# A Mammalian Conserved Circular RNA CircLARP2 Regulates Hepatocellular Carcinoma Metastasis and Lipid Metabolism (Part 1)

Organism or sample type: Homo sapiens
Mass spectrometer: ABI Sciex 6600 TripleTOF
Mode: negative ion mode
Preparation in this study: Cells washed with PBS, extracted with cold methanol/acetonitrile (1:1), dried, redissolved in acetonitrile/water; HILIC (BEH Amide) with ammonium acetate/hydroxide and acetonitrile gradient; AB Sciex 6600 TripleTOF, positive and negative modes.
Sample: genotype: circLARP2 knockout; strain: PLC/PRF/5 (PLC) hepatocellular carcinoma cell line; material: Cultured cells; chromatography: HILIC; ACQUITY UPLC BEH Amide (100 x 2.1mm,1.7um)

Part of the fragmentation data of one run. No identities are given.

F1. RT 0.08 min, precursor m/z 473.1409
picco 473.140: 999
picco 445.145: 462
picco 429.141: 53
picco 418.116: 53
picco 417.137: 53
picco 218.864: 53
picco 202.904: 53
picco 201.908: 265
picco 194.936: 83
picco 176.931: 53
picco 157.129: 53
picco 146.970: 250
picco 121.947: 53
picco 121.034: 83
picco 117.924: 53
picco 116.928: 136
picco 61.989: 83
picco 59.019: 53

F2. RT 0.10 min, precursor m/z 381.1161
picco 353.124: 483
picco 325.119: 183
picco 318.899: 183
picco 304.073: 183
picco 283.257: 183
picco 280.911: 300
picco 276.083: 117
picco 212.046: 233
picco 196.052: 316
picco 146.966: 466
picco 141.013: 117
picco 121.946: 233
picco 119.942: 233
picco 96.961: 233
picco 94.925: 233
picco 79.961: 117
picco 61.987: 999
picco 59.019: 449

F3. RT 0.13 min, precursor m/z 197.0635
picco 197.066: 599
picco 182.081: 200
picco 178.991: 999
picco 167.027: 200
picco 160.969: 200
picco 150.009: 200
picco 137.030: 400
picco 136.938: 400
picco 120.022: 200
picco 119.011: 200
picco 115.072: 200
picco 112.006: 200
picco 109.028: 200
picco 92.029: 599
picco 79.956: 400
picco 76.963: 200
picco 59.015: 200
picco 41.996: 200

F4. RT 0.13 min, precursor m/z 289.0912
picco 261.082: 250
picco 227.199: 250
picco 212.050: 500
picco 184.056: 250
picco 146.966: 500
picco 121.026: 250
picco 119.942: 250
picco 118.930: 250
picco 108.018: 250
picco 94.983: 250
picco 61.994: 250
picco 61.990: 999

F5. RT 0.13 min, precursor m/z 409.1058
picco 409.106: 999
picco 325.309: 69
picco 324.912: 69
picco 289.078: 69
picco 238.828: 69
picco 146.980: 69
picco 146.966: 277
picco 121.944: 139
picco 116.928: 69
picco 96.959: 69
picco 61.987: 208
picco 59.012: 139

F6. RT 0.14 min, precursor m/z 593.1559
picco 593.153: 999
picco 591.289: 18
picco 500.114: 18
picco 409.106: 54
picco 407.831: 18
picco 349.847: 18
picco 322.840: 18
picco 307.924: 18
picco 289.891: 18
picco 264.878: 18
picco 231.940: 54
picco 204.925: 36
picco 146.966: 90
picco 119.945: 18

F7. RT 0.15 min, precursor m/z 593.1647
picco 593.156: 999
picco 512.902: 18
picco 512.867: 18
picco 500.130: 18
picco 487.162: 34
picco 487.131: 34
picco 349.849: 18
picco 322.838: 18
picco 231.946: 34
picco 204.921: 18
picco 146.977: 18
picco 146.970: 99
picco 119.946: 18
picco 61.990: 34

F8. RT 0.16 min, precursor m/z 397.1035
picco 369.112: 999
picco 355.094: 94
picco 353.121: 63
picco 343.099: 50
picco 342.113: 50
picco 341.121: 333
picco 313.119: 81
picco 296.861: 63
picco 254.898: 81
picco 146.971: 50
picco 119.949: 81
picco 108.021: 81
picco 96.957: 81
picco 61.989: 63
picco 59.012: 81

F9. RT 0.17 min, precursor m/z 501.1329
picco 501.136: 999
picco 473.134: 12
picco 457.134: 12
picco 439.807: 12
picco 420.090: 12
picco 358.890: 24
picco 337.224: 24
picco 305.080: 36
picco 277.076: 24
picco 276.940: 24
picco 176.927: 12
picco 162.936: 12
picco 160.928: 12
picco 146.963: 12
picco 141.025: 12
picco 141.015: 12
picco 121.946: 12
picco 61.989: 12

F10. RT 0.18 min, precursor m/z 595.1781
picco 595.177: 999
picco 578.184: 37
picco 577.147: 150
picco 501.139: 37
picco 393.828: 37
picco 351.863: 37
picco 324.830: 37
picco 293.818: 21
picco 291.894: 21
picco 264.880: 21
picco 231.944: 96
picco 204.927: 37
picco 146.966: 214
picco 121.940: 21
picco 119.952: 21
picco 119.946: 37
picco 96.957: 21
picco 61.987: 37

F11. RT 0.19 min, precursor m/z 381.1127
picco 381.108: 999
picco 283.266: 70
picco 280.911: 35
picco 280.902: 55
picco 220.942: 35
picco 217.003: 55
picco 212.052: 35
picco 177.900: 35
picco 172.955: 35
picco 154.947: 55
picco 146.961: 150
picco 121.944: 70
picco 119.948: 245
picco 116.973: 35
picco 96.958: 55
picco 92.925: 35
picco 61.990: 290
picco 59.016: 145

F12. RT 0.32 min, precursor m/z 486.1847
picco 486.188: 586
picco 406.241: 999
picco 231.944: 143
picco 146.968: 815
picco 141.018: 48
picco 61.986: 95
picco 59.013: 48

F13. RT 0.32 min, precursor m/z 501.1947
picco 501.189: 999
picco 489.307: 22
picco 489.251: 96
picco 471.131: 22
picco 283.110: 521
picco 221.096: 22
picco 146.968: 22
picco 141.021: 22

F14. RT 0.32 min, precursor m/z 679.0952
picco 679.091: 999
picco 676.968: 32
picco 676.928: 16
picco 556.023: 16
picco 556.007: 16
picco 555.997: 32
picco 502.190: 16
picco 501.205: 104
picco 501.186: 64
picco 501.130: 32
picco 479.048: 16
picco 327.078: 16
picco 231.944: 32
picco 146.970: 16

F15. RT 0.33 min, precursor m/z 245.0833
picco 162.955: 250
picco 115.036: 500
picco 115.023: 999
picco 61.989: 250

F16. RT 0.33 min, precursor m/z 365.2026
picco 283.264: 197
picco 283.105: 999
picco 268.098: 49
picco 268.082: 148
picco 267.080: 98
picco 255.228: 49
picco 225.075: 148
picco 207.064: 98
picco 181.089: 98
picco 180.079: 49
picco 146.966: 49
picco 119.943: 49
picco 61.985: 98
picco 59.015: 49

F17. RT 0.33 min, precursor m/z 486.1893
picco 486.185: 364
picco 407.230: 91
picco 406.229: 503
picco 221.088: 182
picco 146.970: 999
picco 61.987: 182

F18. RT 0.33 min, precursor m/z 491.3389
picco 489.251: 75
picco 285.114: 83
picco 284.111: 172
picco 283.110: 999
picco 235.099: 63

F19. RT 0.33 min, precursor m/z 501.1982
picco 491.273: 134
picco 491.236: 269
picco 489.267: 538
picco 489.235: 269
picco 285.114: 538
picco 284.109: 861
picco 283.113: 999
picco 247.071: 134
picco 235.094: 269
picco 221.075: 134

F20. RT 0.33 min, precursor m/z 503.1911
picco 503.186: 885
picco 501.186: 999
picco 501.133: 111
picco 283.122: 111
picco 283.103: 111
picco 235.099: 223
picco 221.090: 445
picco 146.966: 334
picco 119.942: 111
picco 61.991: 111

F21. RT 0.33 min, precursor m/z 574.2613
picco 503.183: 74
picco 489.282: 185
picco 368.084: 317
picco 283.105: 999

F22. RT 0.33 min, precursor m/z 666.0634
picco 666.052: 999

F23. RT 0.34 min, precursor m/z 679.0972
picco 679.091: 173
picco 667.057: 86
picco 666.052: 999

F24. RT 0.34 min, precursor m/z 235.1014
picco 216.912: 108
picco 207.123: 108
picco 207.103: 108
picco 198.897: 108
picco 155.134: 108
picco 155.027: 325
picco 80.967: 217
picco 79.955: 999
picco 61.987: 217

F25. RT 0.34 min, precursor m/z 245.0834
picco 245.085: 166
picco 216.908: 111
picco 208.933: 55
picco 173.055: 55
picco 165.091: 222
picco 165.052: 55
picco 165.037: 55
picco 150.061: 55
picco 116.926: 111
picco 115.036: 790
picco 115.020: 999
picco 42.996: 55

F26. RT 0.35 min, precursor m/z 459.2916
picco 459.291: 999
picco 374.180: 21
picco 373.061: 42
picco 373.040: 42
picco 343.003: 21
picco 283.127: 21
picco 283.113: 21
picco 146.965: 84
picco 61.987: 21

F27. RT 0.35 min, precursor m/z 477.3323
picco 477.328: 107
picco 460.306: 107
picco 460.294: 214
picco 459.294: 999
picco 373.162: 107
picco 373.050: 214
picco 271.033: 107
picco 235.109: 107
picco 235.088: 214
picco 221.079: 575
picco 207.064: 107
picco 146.968: 214
picco 96.958: 107
picco 79.956: 107
picco 61.987: 107

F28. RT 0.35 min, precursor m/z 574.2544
picco 574.251: 121
picco 489.282: 121
picco 489.254: 242
picco 459.297: 121
picco 368.090: 999
picco 284.111: 121
picco 283.113: 986
picco 235.107: 60
picco 221.088: 121
picco 146.971: 60
picco 146.963: 121

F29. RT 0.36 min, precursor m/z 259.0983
picco 179.998: 98
picco 179.032: 49
picco 177.093: 147
picco 164.037: 49
picco 157.123: 49
picco 157.116: 49
picco 157.086: 49
picco 141.993: 49
picco 129.056: 147
picco 116.931: 49
picco 115.021: 999
picco 99.082: 49
picco 94.974: 98
picco 94.044: 49
picco 79.955: 147
picco 76.970: 49
picco 72.974: 49
picco 63.946: 246

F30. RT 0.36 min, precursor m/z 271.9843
picco 187.008: 450
picco 179.996: 53
picco 170.995: 53
picco 141.998: 302
picco 141.043: 128
picco 129.057: 109
picco 125.061: 88
picco 107.051: 565
picco 102.007: 109
picco 80.963: 53
picco 79.956: 143
picco 72.974: 999
picco 68.017: 106
picco 63.944: 53

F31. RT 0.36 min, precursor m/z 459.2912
picco 459.294: 999
picco 377.263: 18
picco 373.167: 18
picco 329.135: 18
picco 249.183: 18
picco 248.985: 18
picco 234.162: 18
picco 186.998: 18
picco 146.966: 36
picco 119.949: 18
picco 96.958: 18
picco 79.959: 18
picco 61.986: 18

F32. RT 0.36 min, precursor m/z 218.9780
picco 143.048: 63
picco 139.018: 95
picco 135.077: 95
picco 124.000: 999
picco 79.962: 63
picco 79.954: 126

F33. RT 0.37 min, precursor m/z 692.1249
picco 692.119: 999
picco 689.936: 14
picco 421.257: 28
picco 421.217: 155
picco 349.237: 28
picco 337.198: 28
picco 309.168: 14
picco 291.103: 14
picco 284.012: 14
picco 227.127: 14
picco 80.966: 270

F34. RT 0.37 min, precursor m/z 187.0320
picco 115.021: 999
picco 107.054: 478
picco 79.960: 64
picco 43.001: 113

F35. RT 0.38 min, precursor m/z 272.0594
picco 187.042: 386
picco 187.008: 462
picco 141.999: 337
picco 141.038: 89
picco 129.056: 123
picco 129.038: 41
picco 125.061: 41
picco 121.068: 104
picco 115.024: 156
picco 107.048: 363
picco 102.001: 209
picco 80.962: 41
picco 79.955: 265
picco 72.976: 999
picco 68.016: 117
picco 61.986: 41
picco 44.978: 55

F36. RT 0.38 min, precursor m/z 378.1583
picco 353.206: 99
picco 353.037: 49
picco 337.214: 74
picco 293.173: 999
picco 289.092: 99
picco 271.068: 49
picco 96.963: 272

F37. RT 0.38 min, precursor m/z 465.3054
picco 465.300: 999
picco 96.959: 129

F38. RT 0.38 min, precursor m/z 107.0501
picco 77.039: 999

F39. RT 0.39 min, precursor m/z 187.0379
picco 115.021: 999
picco 107.051: 136
picco 42.999: 135

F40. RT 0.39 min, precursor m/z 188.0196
picco 116.022: 376
picco 115.020: 999
picco 108.052: 186
picco 107.051: 133
picco 43.000: 139

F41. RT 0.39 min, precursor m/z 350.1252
picco 337.198: 999
picco 337.046: 333
picco 309.171: 75
picco 265.143: 924
picco 96.961: 381
picco 61.990: 60

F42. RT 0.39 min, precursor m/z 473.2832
picco 473.281: 999
picco 465.300: 49

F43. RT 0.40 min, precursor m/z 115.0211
picco 97.932: 999
picco 43.000: 151

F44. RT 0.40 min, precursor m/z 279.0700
picco 207.046: 264
picco 184.024: 44
picco 172.020: 999
picco 163.045: 66
picco 119.051: 302
picco 115.023: 423
picco 114.024: 44
picco 101.003: 152
picco 96.958: 612
picco 79.959: 44

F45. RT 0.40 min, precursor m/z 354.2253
picco 311.175: 877
picco 274.090: 135
picco 273.093: 54
picco 261.054: 54
picco 261.045: 81
picco 183.011: 108
picco 157.000: 81
picco 122.981: 54
picco 98.958: 81
picco 96.961: 999
picco 93.034: 54
picco 82.960: 54
picco 80.964: 608
picco 79.957: 322

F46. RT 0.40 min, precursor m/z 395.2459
picco 395.243: 446
picco 381.223: 999
picco 349.219: 43
picco 337.206: 64
picco 311.163: 64
picco 310.182: 64
picco 310.165: 43
picco 294.182: 43
picco 187.038: 85
picco 186.046: 209
picco 96.962: 137

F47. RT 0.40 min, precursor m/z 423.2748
picco 423.278: 999
picco 409.260: 615
picco 409.220: 229
picco 339.198: 787
picco 338.073: 57
picco 338.048: 57
picco 325.178: 172
picco 309.171: 57
picco 265.150: 57
picco 255.234: 287
picco 187.038: 57
picco 152.991: 115
picco 96.961: 172
picco 82.959: 459
picco 80.966: 287
picco 79.952: 57
picco 61.985: 57
picco 59.013: 115

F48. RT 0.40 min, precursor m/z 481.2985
picco 479.781: 200
picco 423.437: 200
picco 423.272: 999
picco 423.232: 200
picco 409.271: 400
picco 409.254: 400
picco 397.217: 599
picco 339.203: 799
picco 311.175: 200
picco 293.175: 200
picco 203.108: 200
picco 187.044: 400
picco 187.037: 400
picco 187.004: 200
picco 176.987: 200
picco 96.955: 599
picco 79.951: 200
picco 61.985: 200

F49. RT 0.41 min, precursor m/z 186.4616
picco 115.021: 999
picco 114.027: 44
picco 107.051: 147
picco 42.999: 153

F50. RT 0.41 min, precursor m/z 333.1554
picco 333.152: 999
picco 296.870: 71
picco 273.049: 141
picco 253.082: 35
picco 248.046: 71
picco 247.034: 71
picco 234.033: 106
picco 233.028: 71
picco 193.088: 362
picco 187.038: 71
picco 154.016: 35
picco 146.958: 35
picco 137.024: 106
picco 96.959: 141
picco 93.030: 35
picco 79.955: 35
picco 61.986: 35
picco 59.016: 35

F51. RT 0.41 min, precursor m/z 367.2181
picco 367.222: 999
picco 335.189: 48
picco 334.163: 48
picco 333.216: 48
picco 333.152: 242
picco 309.178: 48
picco 309.166: 145
picco 293.180: 48
picco 273.040: 48
picco 266.153: 48
picco 248.046: 48
picco 247.040: 48
picco 213.181: 48
picco 152.992: 48
picco 98.958: 145
picco 96.962: 689
picco 59.017: 48

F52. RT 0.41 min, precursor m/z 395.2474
picco 367.211: 690
picco 337.203: 276
picco 337.038: 138
picco 313.164: 138
picco 311.165: 999
picco 310.167: 276
picco 309.173: 138
picco 241.213: 276
picco 226.012: 138
picco 187.033: 138
picco 186.041: 552
picco 158.989: 138
picco 156.989: 138
picco 114.017: 138
picco 96.958: 690
picco 79.956: 138
picco 61.987: 138
picco 59.012: 276

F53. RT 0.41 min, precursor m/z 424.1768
picco 395.245: 65
picco 340.200: 65
picco 339.201: 999

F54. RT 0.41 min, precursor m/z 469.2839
picco 469.285: 999
picco 426.255: 36
picco 425.249: 600
picco 340.216: 36
picco 96.962: 27

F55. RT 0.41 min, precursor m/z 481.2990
picco 481.293: 999
picco 470.281: 20
picco 469.288: 368
picco 425.261: 59
picco 397.226: 30
picco 339.196: 20
picco 325.180: 20
picco 96.958: 85

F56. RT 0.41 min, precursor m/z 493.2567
picco 493.256: 867
picco 489.276: 47
picco 489.254: 47
picco 481.299: 118
picco 325.178: 47
picco 284.116: 71
picco 283.110: 999
picco 96.961: 95

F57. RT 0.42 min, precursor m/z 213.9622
picco 150.002: 94
picco 134.007: 999
picco 81.955: 70
picco 61.993: 47
picco 57.979: 330

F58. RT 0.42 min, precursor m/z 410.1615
picco 397.212: 85
picco 325.178: 999
picco 61.990: 47

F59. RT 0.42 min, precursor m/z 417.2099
picco 417.212: 999
picco 399.043: 54
picco 353.037: 36
picco 326.184: 36
picco 325.183: 582
picco 289.057: 106
picco 289.045: 36
picco 79.959: 36
picco 59.012: 54

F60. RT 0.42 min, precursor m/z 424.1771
picco 424.178: 44
picco 418.214: 44
picco 417.209: 432
picco 340.195: 74
picco 339.201: 999
picco 326.189: 44
picco 96.959: 44
picco 61.987: 74

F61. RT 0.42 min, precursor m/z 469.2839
picco 469.282: 999
picco 425.258: 42
picco 424.285: 17
picco 417.203: 17
picco 353.198: 8
picco 340.211: 17
picco 339.196: 152
picco 326.189: 8
picco 325.183: 17
picco 311.158: 8
picco 265.150: 8
picco 187.002: 8
picco 183.013: 8
picco 122.975: 8
picco 119.940: 8
picco 98.958: 8
picco 96.966: 8
picco 96.955: 17

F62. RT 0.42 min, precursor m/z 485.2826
picco 485.278: 999
picco 483.756: 12
picco 470.281: 8
picco 469.279: 96
picco 425.252: 8
picco 339.201: 8
picco 277.149: 12
picco 96.963: 8

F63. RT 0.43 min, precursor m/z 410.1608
picco 349.198: 72
picco 339.198: 146
picco 326.187: 58
picco 325.183: 999
picco 61.985: 58

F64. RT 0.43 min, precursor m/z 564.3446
picco 564.341: 999
picco 441.253: 12
picco 41.997: 9

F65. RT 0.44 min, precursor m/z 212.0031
picco 140.933: 43
picco 132.048: 572
picco 131.039: 43
picco 126.906: 108
picco 116.072: 65
picco 104.054: 108
picco 80.964: 108
picco 79.957: 999
picco 72.080: 43
picco 61.989: 43

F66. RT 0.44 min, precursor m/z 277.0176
picco 205.154: 51
picco 197.056: 56
picco 93.033: 999
picco 80.968: 157

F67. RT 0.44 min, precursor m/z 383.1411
picco 325.178: 209
picco 297.149: 999
picco 197.033: 40
picco 183.011: 261

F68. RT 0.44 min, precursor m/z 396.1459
picco 339.201: 49
picco 325.180: 122
picco 312.160: 49
picco 311.165: 999
picco 297.146: 236
picco 187.042: 73

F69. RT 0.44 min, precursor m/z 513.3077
picco 513.304: 999
picco 468.296: 47
picco 467.302: 634
picco 467.257: 47
picco 96.959: 71

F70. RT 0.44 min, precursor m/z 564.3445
picco 564.341: 999
picco 41.998: 11

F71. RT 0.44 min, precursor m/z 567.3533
picco 567.352: 86
picco 565.339: 60
picco 564.341: 999

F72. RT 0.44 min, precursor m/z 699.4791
picco 699.476: 999
picco 697.281: 22
picco 646.335: 45
picco 586.325: 22
picco 567.383: 22
picco 567.349: 56
picco 565.353: 33
picco 565.326: 33
picco 564.331: 404
picco 509.281: 33
picco 428.187: 22
picco 368.154: 22
picco 346.174: 76
picco 325.178: 22
picco 210.015: 22
picco 61.985: 22
picco 59.014: 22

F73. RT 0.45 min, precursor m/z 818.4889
picco 699.476: 247
picco 565.339: 55
picco 564.344: 999

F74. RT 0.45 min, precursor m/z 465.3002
picco 465.297: 999
picco 346.180: 12
picco 346.020: 12
picco 311.287: 12
picco 311.173: 24
picco 266.096: 24
picco 266.071: 12
picco 152.987: 12
picco 112.978: 12
picco 96.958: 103
